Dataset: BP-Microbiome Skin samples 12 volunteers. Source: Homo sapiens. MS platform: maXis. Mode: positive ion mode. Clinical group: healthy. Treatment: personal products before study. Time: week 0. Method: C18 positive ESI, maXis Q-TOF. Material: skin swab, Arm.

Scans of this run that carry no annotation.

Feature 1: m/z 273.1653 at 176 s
273.1638 100
163.0424 41
188.8428 36
257.2468 36
101.0620 35
213.1457 29
128.9489 28
195.9706 28
166.0899 27
256.0644 26
254.1371 24
254.1593 24
253.1398 23
111.1128 22
221.1190 22
209.9479 21
117.0899 18
197.0407 15
217.0760 13
209.0444 11
253.2695 9

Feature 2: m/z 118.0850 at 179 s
118.0853 100
112.9793 33
99.9460 25
94.0302 23
99.0378 9

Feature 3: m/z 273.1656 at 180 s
273.1677 100
211.0207 32
245.0888 32
240.1869 29
191.0153 29
263.1074 28
257.2969 28
230.1094 27
230.0460 24
162.0514 23
199.0774 22
219.2046 22
226.1400 21
244.0690 20
256.9112 20
251.1195 16
193.1174 15
197.1132 14
235.1120 14
239.1682 13
179.0670 11
256.1884 10

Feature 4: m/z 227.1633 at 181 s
127.1105 100
209.1501 75
227.1603 56
186.1445 40
200.0208 33
210.1563 33
144.0968 32
109.0974 32
191.1423 30
209.1132 30
181.0890 30
185.0699 27
168.1302 27
151.1104 26
135.0374 24
172.1024 24
105.0678 23
129.0866 23
183.1063 22
123.1088 21
173.1270 19
185.0197 18
218.9426 9

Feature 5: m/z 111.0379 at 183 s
100.0300 100
88.0223 70
97.0261 55
106.0155 51
99.0125 50
96.0070 47
111.0414 41
99.9200 17

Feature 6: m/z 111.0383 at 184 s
87.0018 100
88.0207 78
106.0339 73
91.0242 72
99.0111 72
79.0235 61
102.0094 57
105.9643 54
96.0067 46
97.0281 46
109.0333 21

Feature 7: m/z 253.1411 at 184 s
253.1440 100
211.0408 25
195.1032 24
165.0563 23
87.0468 23
172.0984 23
151.0906 20
176.9821 20
135.9607 19
193.1173 18
213.9677 17
234.9382 17
191.1746 15
237.1433 15
237.0974 12
211.8820 9

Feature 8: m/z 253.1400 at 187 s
253.1403 100
195.0977 41
212.0240 38
172.1002 34
237.1496 34
194.9978 33
157.0246 30
163.0449 29
121.0246 27
206.1257 26
115.9997 25
139.0847 24
210.9940 24
236.1221 24
165.1637 23
209.1133 23
207.0744 22
174.1296 22
175.0358 21
190.0111 20
248.9412 20
83.0224 19
150.1904 17
193.0097 17
167.0366 8

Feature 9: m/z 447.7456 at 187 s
133.0851 100
423.2166 88
89.0604 57
347.1726 53
359.6506 51
421.7408 50
371.2314 47
439.2450 46
349.1786 44
391.1975 42
251.1164 40
306.1642 39
108.0165 37
241.0967 37
351.1924 36
289.1677 36
249.1263 35
239.1540 34
286.1367 34
432.2031 34
415.1895 33
151.0394 32
283.1864 32
219.0840 32
261.1270 32
305.1494 32
423.1300 32
196.1265 31

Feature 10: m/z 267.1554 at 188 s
267.1578 100
249.1440 25
211.1016 25
225.9308 25
219.0987 22
209.1173 22
251.1333 21
185.1025 20
223.1130 20
130.0597 19
145.8323 19
125.0584 19
249.0949 19
146.0676 19
189.0122 19
85.0983 18
220.0325 18
231.1721 18
208.9553 17
157.0944 17
173.0531 16
186.1158 16
109.0603 15
150.1002 15
168.1071 15
129.0483 15
248.2485 15
249.2016 15

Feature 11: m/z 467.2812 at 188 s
133.0836 100
317.1555 89
109.0268 59
239.1498 48
329.1553 46
305.1548 46
435.2233 46
125.0554 45
349.1811 44
177.1138 43
445.2361 43
262.1361 38
241.1016 37
197.0854 36
445.7259 35
185.0754 32
195.1204 32
261.1343 32
137.0618 31
327.1962 31
231.0482 31
437.2331 31
251.1196 30
336.6890 30
442.7635 30
212.1514 30
391.1978 29
173.0799 29

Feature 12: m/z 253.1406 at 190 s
253.1395 100
172.0914 48
240.2116 19
98.9725 16
172.0164 16
99.0793 16
249.7888 15
125.0576 15
227.9703 15
133.9654 15
211.0583 14
81.0776 13
151.0931 13
191.0648 11
206.1200 11
217.1551 11
80.9488 11
172.1181 10
158.0651 9
218.0289 9
173.8962 9
236.1557 8
208.0969 7
236.8435 5

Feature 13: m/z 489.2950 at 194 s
435.2224 100
217.1019 92
109.0312 80
239.1487 79
479.2483 76
305.1548 75
464.7646 72
391.1940 71
261.1298 69
300.2000 69
329.1554 66
168.1226 65
437.2318 65
153.0550 62
467.2521 58
283.1874 57
184.0599 57
344.2235 49
352.9412 48
349.1887 47
215.0957 46
259.1197 45
127.0439 44
151.0975 44
161.0810 44
376.2834 44
482.2676 44
133.0851 43

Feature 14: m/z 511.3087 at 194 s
261.1317 100
153.0535 84
305.1585 77
283.1732 70
393.2053 63
349.1803 62
217.1043 61
195.1204 51
347.1595 47
486.7803 44
303.1408 42
489.2489 42
435.2226 35
285.1333 35
89.0586 34
487.2761 34
239.1897 32
181.0471 31
159.1040 30
350.1881 29
479.2508 29
300.2048 28
286.1332 28
237.9032 28
327.2035 28
125.0600 26
386.1771 26
168.0684 26

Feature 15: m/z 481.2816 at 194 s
187.1093 100
89.0593 94
261.1312 81
305.1457 69
133.0862 67
443.1198 64
155.0999 62
173.0714 57
222.0985 57
219.1134 56
286.1399 54
349.1773 54
217.0957 51
285.1387 51
432.3021 51
283.1740 50
129.0640 48
151.0320 48
299.1642 48
393.2074 48
87.0440 47
117.0899 47
239.1479 47
256.1724 45
423.9604 45
177.1117 44
277.1391 44
284.1694 44

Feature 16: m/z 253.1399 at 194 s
253.1391 100
172.0979 56
236.2045 41
101.0600 40
237.1189 40
199.0297 39
159.1140 38
210.9831 34
211.0062 34
165.1228 32
236.1617 32
123.0934 29
173.1080 22
194.0716 9

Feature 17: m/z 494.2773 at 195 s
479.2543 100
283.1715 75
133.0855 69
327.2018 65
239.1503 62
394.2054 61
349.1824 60
217.1032 58
89.0582 53
261.1304 48
181.0436 47
350.2611 45
197.0824 44
492.7505 41
436.2129 40
127.0484 39
449.4823 39
177.1129 39
393.2122 39
305.1501 38
172.0920 37
285.1382 37
229.1062 37
380.1223 37
297.1526 35
391.1977 35
287.1395 33
380.9600 32

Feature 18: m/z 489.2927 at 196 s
283.1740 100
393.2048 76
479.2380 76
89.0572 54
437.2437 54
349.1795 52
195.1198 48
436.2250 44
467.2418 44
125.0619 41
151.0930 39
388.2674 39
109.0283 35
284.1524 35
350.2348 35
173.0847 34
371.2191 33
153.0493 32
124.0945 31
261.1297 31
480.7798 30
231.0601 30
329.2163 30
464.7999 29
99.0436 29
459.2918 29
285.1385 28
319.1551 28

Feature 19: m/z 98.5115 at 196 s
96.0183 100
89.0210 91
80.9952 89
94.0108 80
88.0241 74

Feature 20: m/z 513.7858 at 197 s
133.0835 100
217.1052 63
295.1476 45
327.1969 42
305.1544 42
393.2061 37
480.2579 35
383.1945 34
261.1311 31
349.1848 31
153.0520 30
195.1221 29
437.2372 29
347.1722 25
173.0797 24
177.1079 24
124.1166 24
268.0995 23
317.1707 23
89.0553 22
240.1650 22
251.1255 21
284.1634 21
236.1156 21
435.2212 20
300.2135 20
177.1301 20
199.1697 20

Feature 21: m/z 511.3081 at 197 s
349.1893 100
109.0265 60
261.1288 54
153.0524 53
305.1585 52
217.1049 48
241.1012 45
307.1524 45
259.1110 41
393.2103 40
432.2851 40
195.1227 39
158.0974 36
283.1705 36
374.1958 35
197.0795 35
433.2831 33
229.1158 33
285.1317 32
239.1532 30
131.0704 29
500.1945 29
301.2063 29
133.0862 28
481.2628 28
196.1206 27
482.2802 27
502.7989 27

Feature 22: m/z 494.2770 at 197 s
195.1254 100
479.2334 77
371.2298 67
393.2027 61
133.0877 61
89.0585 59
449.2331 47
394.2227 46
217.1049 46
241.1272 40
347.1630 39
145.0816 39
239.1484 39
153.0527 38
367.1725 38
491.7523 37
459.2916 36
467.7573 36
349.1813 35
271.0567 34
435.2206 34
109.0270 34
110.0298 34
372.0645 34
306.1567 33
107.0578 33
435.2745 33
162.1296 32

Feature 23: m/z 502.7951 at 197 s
239.1496 100
393.2055 78
500.2034 71
240.1311 64
309.1849 64
365.1602 64
205.0508 63
278.1126 62
283.1763 61
341.2635 61
436.2248 61
179.0747 60
305.6665 59
314.6746 57
472.2308 57
111.0455 56
241.2167 54
423.1498 54
262.1341 53
109.0332 52
195.0947 51
235.0660 51
261.1212 51
117.0897 50
415.2659 50
101.0678 49
305.1603 49
413.0085 49

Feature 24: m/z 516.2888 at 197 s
393.2111 100
349.1800 99
89.0578 86
329.1584 81
261.1300 79
480.2479 77
105.0678 73
285.1352 73
239.1500 70
305.1561 69
197.1241 68
195.1229 66
241.1068 64
133.0840 63
283.1740 60
153.0556 58
479.2438 56
383.2211 55
328.2069 53
347.1686 53
270.1639 51
151.0929 50
143.9584 46
222.1871 44
355.2751 44
403.9124 44
152.1038 43
221.1401 43

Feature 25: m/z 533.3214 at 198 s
133.0848 100
195.1220 67
305.1580 63
109.0272 58
349.1801 58
329.1601 58
283.1758 57
153.0548 52
261.1287 49
437.2383 47
373.1788 47
177.1111 46
327.2030 42
196.1226 40
511.2744 38
217.1076 35
239.1513 34
339.1709 34
256.1730 33
371.2379 33
371.2790 32
179.0641 32
361.1782 32
212.1474 31
98.0451 31
168.1223 31
508.7883 30
523.2681 30

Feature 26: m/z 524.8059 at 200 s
283.1744 100
133.0881 54
371.2231 54
261.1252 53
168.1241 52
329.1545 47
181.0552 42
239.1444 41
336.6994 36
391.1946 36
271.1386 36
515.2539 33
124.0966 33
245.9388 33
176.1077 32
327.2039 32
151.0929 31
294.0932 31
480.2473 31
277.1289 31
97.0280 30
312.1056 30
373.2274 30
309.1695 30
465.2842 30
255.1296 29
407.1472 29
416.7256 29

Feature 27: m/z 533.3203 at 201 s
393.2033 100
195.1245 95
479.2415 79
531.1779 77
109.0302 75
508.7826 75
125.0593 74
153.0541 73
523.2661 69
329.1475 67
261.1278 66
481.2593 59
388.2505 57
168.1187 56
452.0943 55
239.1444 53
305.1548 53
339.6798 51
391.1934 51
319.1513 51
347.1731 49
492.1044 49
241.1086 47
327.2495 46
133.0349 45
306.1602 45
89.0602 45
301.6756 45

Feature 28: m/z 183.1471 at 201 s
156.1374 100
183.1462 95
157.1412 20
140.0567 11
142.9725 10
131.0134 10
165.0945 10
159.9655 9
127.1132 9
154.9685 8
161.9626 8
123.0800 8
165.1302 7
131.9686 7
151.0440 7
151.9787 7
160.0354 7
85.0597 7
152.0547 7
149.0981 7
141.9572 6
131.0794 6
125.1018 6
156.8027 4

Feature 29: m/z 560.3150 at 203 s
349.1753 100
393.2052 94
557.8135 87
523.2783 84
305.1569 81
435.2230 75
327.2004 74
479.2458 72
133.0853 69
261.1300 67
283.1777 66
557.2867 57
217.1024 56
437.2361 51
283.0977 44
195.1252 43
287.1426 42
149.9977 42
438.2437 42
481.2615 39
273.0175 37
183.0712 36
109.0643 36
107.0495 34
405.7324 34
153.0555 33
267.0655 33
293.0339 33

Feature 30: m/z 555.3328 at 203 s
349.1771 100
133.0849 77
261.1313 71
435.2147 57
393.2073 56
177.1129 56
339.1720 52
371.2316 50
479.2480 50
217.1009 50
327.1995 49
533.2866 44
480.2515 40
432.2784 40
153.0541 38
361.1790 37
317.1586 36
523.2745 34
432.3044 32
481.2569 32
283.1710 31
437.2800 31
417.2079 31
451.7183 30
462.2959 29
116.0787 29
109.0281 28
256.1714 27

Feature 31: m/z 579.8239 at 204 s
349.1801 100
133.0857 84
305.1561 68
479.2400 64
283.1736 62
153.0568 61
437.2368 59
393.2063 58
285.1311 56
89.0623 45
261.1286 45
524.2718 43
579.8175 42
241.1019 39
416.2370 38
242.1107 36
552.8272 35
568.3083 33
432.2777 31
560.2370 29
567.3004 29
329.1602 29
386.4542 29
459.2747 29
425.2586 28
91.0754 27
327.1932 27
405.7285 27

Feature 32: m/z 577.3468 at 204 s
349.1785 100
133.0845 82
437.2402 71
241.1007 70
553.3258 69
432.2766 57
393.2060 56
552.8133 45
327.2022 39
405.2103 37
283.1750 37
197.0823 36
154.0567 35
476.3095 35
418.2152 34
109.0291 34
479.2438 34
567.3018 34
261.1296 32
89.0595 31
305.1578 31
471.2465 31
285.1348 30
388.2529 30
435.2224 30
330.1655 29
363.1952 29
555.8013 29

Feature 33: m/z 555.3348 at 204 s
153.0515 100
261.1345 66
437.2255 65
327.1942 59
89.0573 59
329.1593 57
371.2238 47
241.1058 43
393.2150 42
435.2159 41
285.1317 38
243.1255 37
530.8117 36
383.1823 33
438.2326 32
481.2580 32
212.1396 31
350.6925 31
531.3144 30
256.1674 29
177.1125 29
239.1451 28
521.2516 28
117.9583 28
151.0392 27
179.0375 27
117.0510 27
273.8459 27

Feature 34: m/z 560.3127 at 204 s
305.1559 100
393.2063 96
349.1834 88
283.1773 77
153.0550 76
89.0580 67
437.2377 66
327.2030 63
523.2723 63
87.0421 59
394.2110 58
363.1952 50
241.1026 48
435.2149 48
347.8207 47
482.2891 46
106.0727 45
133.0839 45
261.1020 44
500.2436 44
137.0592 43
525.7579 43
177.1148 42
330.1728 42
558.2708 40
175.0382 39
262.1503 39
361.1938 39

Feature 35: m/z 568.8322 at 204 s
327.2011 100
283.1766 98
133.0847 89
261.1265 77
239.1529 65
415.2557 64
476.3072 64
305.1530 62
180.0791 61
371.2264 60
502.0593 59
337.1921 58
347.1685 58
431.0874 58
328.1854 55
143.0749 55
531.4620 50
329.1585 49
212.1523 48
381.2003 48
479.2439 48
300.1998 45
111.0246 45
256.1690 44
263.1265 44
481.2572 44
517.5172 44
215.0974 43

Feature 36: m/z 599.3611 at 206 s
437.2288 100
133.0837 75
153.0550 61
479.2440 48
388.2521 47
261.1319 45
391.1937 43
577.3352 40
241.1034 39
221.1385 39
344.2247 37
253.1396 37
133.1131 34
150.1708 34
169.0517 33
525.2918 32
481.2570 32
371.1452 31
177.1094 30
217.1257 30
329.1702 30
521.2507 30
179.0988 29
574.8481 29
89.0643 28
327.2148 28
151.0393 28
424.7302 28

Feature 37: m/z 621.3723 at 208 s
567.2972 100
133.0842 84
349.1835 81
285.1320 65
283.1784 59
89.0580 55
109.0281 48
239.1509 47
599.3192 45
195.1227 44
221.1388 43
417.2155 43
300.2038 43
329.1631 43
393.2130 41
596.8488 41
391.1859 40
589.3463 40
611.3278 40
479.2366 39
481.2603 37
135.0805 36
241.1058 36
261.1306 36
525.2962 34
520.3226 33
597.3640 33
461.2485 32

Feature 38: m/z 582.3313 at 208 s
523.2692 100
393.2118 97
133.0853 81
374.1946 74
239.1540 68
350.1866 65
567.3005 58
131.0659 56
153.0572 53
297.0875 50
317.1554 50
480.2658 50
427.2207 50
437.2308 49
487.2661 47
177.1148 46
283.1725 46
550.2645 45
89.0755 44
211.0871 44
461.7537 43
113.0616 42
134.0873 42
327.1999 42
340.6582 42
380.1805 42
579.2791 42
222.1488 41

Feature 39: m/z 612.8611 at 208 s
177.1117 100
567.3045 73
133.0841 63
217.0993 62
393.2117 52
611.3324 52
153.0489 51
305.1631 46
474.1254 46
594.6475 46
415.2420 45
488.1749 41
183.0983 39
241.0997 39
259.1688 39
367.0929 38
109.0292 37
372.2107 37
418.2166 37
501.2383 37
388.2503 36
432.8561 35
87.0459 35
207.1487 35
239.1466 35
283.1783 34
577.1328 34
134.0873 34

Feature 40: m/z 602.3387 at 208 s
285.1387 100
305.1584 92
349.1864 80
339.1616 79
89.0594 75
393.2074 74
135.0450 70
481.2571 69
153.0543 66
109.0308 62
371.2367 56
577.3093 56
133.0871 55
261.1308 54
195.1211 52
241.1077 51
391.1976 50
482.2784 48
567.2969 48
327.2010 46
394.2124 43
415.2551 43
416.2351 43
177.1098 41
463.2543 40
211.1015 40
283.1682 39
95.0817 36

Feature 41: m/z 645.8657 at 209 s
437.2340 100
349.1811 58
461.2360 56
393.2120 53
643.9011 52
177.1120 52
305.1578 51
643.3896 48
645.8564 44
569.3127 44
153.0542 42
371.2217 42
501.2434 39
621.3337 39
405.2122 38
634.8724 38
188.1085 37
343.0914 36
568.3171 35
526.2939 33
133.9377 32
217.1036 31
330.1585 31
611.3411 30
263.1330 30
407.2156 30
189.1214 29
240.0913 29

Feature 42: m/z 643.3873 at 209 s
305.1596 100
643.3790 89
481.2625 73
261.1343 72
133.0842 67
618.8536 65
185.0807 56
285.1277 56
621.3211 56
177.1124 55
567.2909 54
283.1707 52
371.2337 50
300.1981 47
523.2678 46
619.3503 44
153.0562 42
437.2330 41
611.3133 41
359.1906 38
384.7251 37
233.0753 36
103.1228 36
241.1027 34
381.2703 34
388.2346 34
241.1402 34
406.7183 34

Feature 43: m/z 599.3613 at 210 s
153.0493 100
261.1295 89
481.2486 86
233.0649 82
569.3149 72
300.2034 67
111.0435 66
503.2808 66
405.2251 65
589.2786 64
578.3224 61
90.0708 57
383.1859 57
241.1552 56
137.0593 55
165.0538 53
259.0919 53
351.1992 53
501.2492 53
565.3441 53
288.0429 52
405.1683 52
471.3244 51
479.2495 50
505.2807 50
575.3527 50
231.1206 48
374.1807 48

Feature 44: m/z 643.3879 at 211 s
437.2376 100
349.1800 69
89.0589 55
405.2124 45
327.1960 41
621.3502 40
481.2624 40
109.0304 38
133.0828 34
285.1353 32
643.3874 31
319.1446 30
125.0553 29
133.0466 28
545.2537 28
435.2210 27
346.2285 27
351.2141 27
585.3187 26
217.1111 26
371.2218 26
178.1148 25
619.3705 25
233.0741 25
305.1601 25
387.7922 25
153.0546 24
137.0640 24

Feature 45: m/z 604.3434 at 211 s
373.1778 100
195.1186 88
133.0858 81
239.1466 74
283.1716 56
350.1978 54
175.1041 52
394.2271 50
293.1397 47
305.1507 47
576.4214 47
319.1730 47
525.3049 47
417.2009 45
601.8311 45
89.0574 44
361.1941 43
387.2013 42
109.0271 41
223.0861 41
327.2048 41
87.0422 40
90.0633 40
241.0997 40
390.0896 40
197.0825 39
261.1279 39
568.3172 39

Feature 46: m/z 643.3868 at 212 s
618.8634 100
349.1910 99
476.3029 70
643.3868 68
437.2321 65
393.2201 56
305.1556 54
619.3587 53
177.1080 51
611.3256 51
621.3379 51
481.2628 50
153.0577 48
432.2776 46
327.1994 46
525.2957 45
300.1951 45
335.3443 45
344.2212 43
133.0864 42
261.1239 42
567.2845 42
256.1767 41
609.3436 41
479.2412 40
195.1227 39
347.1784 38
165.0922 37

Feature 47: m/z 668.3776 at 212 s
133.0857 100
349.1786 75
283.1702 72
481.2697 63
317.1697 63
523.2695 57
437.2336 56
393.2108 53
373.1895 52
121.0552 52
89.0602 50
177.1146 49
416.2474 49
612.3428 47
615.3500 46
545.3514 43
197.0769 42
656.3465 42
574.0901 41
657.3809 41
425.2345 41
666.2160 40
327.1976 39
593.7755 39
179.1255 39
356.2168 39
668.3804 38
229.1183 37

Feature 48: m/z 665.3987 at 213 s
393.1987 100
349.1798 71
435.2210 61
461.2497 58
405.2084 57
283.1785 56
241.1019 56
665.3986 50
344.2261 47
525.2879 43
133.0884 41
641.3748 41
221.1396 39
261.1387 38
329.2020 38
593.2958 38
479.2490 37
495.5154 37
273.1327 36
196.1292 35
421.7162 34
611.3471 34
305.1584 34
505.2636 34
578.8390 34
228.1203 33
284.1814 33
383.1865 33

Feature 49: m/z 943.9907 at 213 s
943.9948 100
451.1528 24
107.9731 23
514.5642 23
517.2418 19
504.1554 19
345.8402 18
369.1908 17
590.0560 17
419.1482 17
177.0588 17
621.5790 17
916.5696 17
641.2147 16
321.1187 16
265.9785 16
898.3885 16
129.0482 15
109.0292 15
420.9735 15
608.8282 15
674.6728 15
687.1432 15
868.6496 15
899.1358 14
563.0595 14
627.2320 14
621.6434 14

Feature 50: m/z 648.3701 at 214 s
481.2580 100
371.2264 91
646.3677 83
393.1996 82
592.4777 63
109.0333 62
515.3085 60
329.1588 58
261.1793 57
437.2354 57
383.6965 56
504.2999 56
283.1720 55
350.1829 55
306.1584 54
173.0766 54
112.0514 53
133.0823 52
134.0873 52
239.1466 52
416.2489 52
569.3224 52
645.8660 48
332.1772 47
565.8413 47
460.7674 46
646.8571 46
241.1028 44

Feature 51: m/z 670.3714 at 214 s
109.0274 100
153.0499 98
123.0449 91
613.3425 86
668.3531 79
349.1829 75
459.2772 73
437.2324 72
328.2109 66
655.3668 65
181.0462 64
373.0165 64
473.1606 64
399.1288 62
515.2634 62
667.8904 61
118.0901 60
482.2588 60
643.8389 59
140.0687 56
229.0731 56
286.1399 56
547.2655 56
653.3530 56
201.1189 55
446.2428 55
221.1248 54
330.1260 54
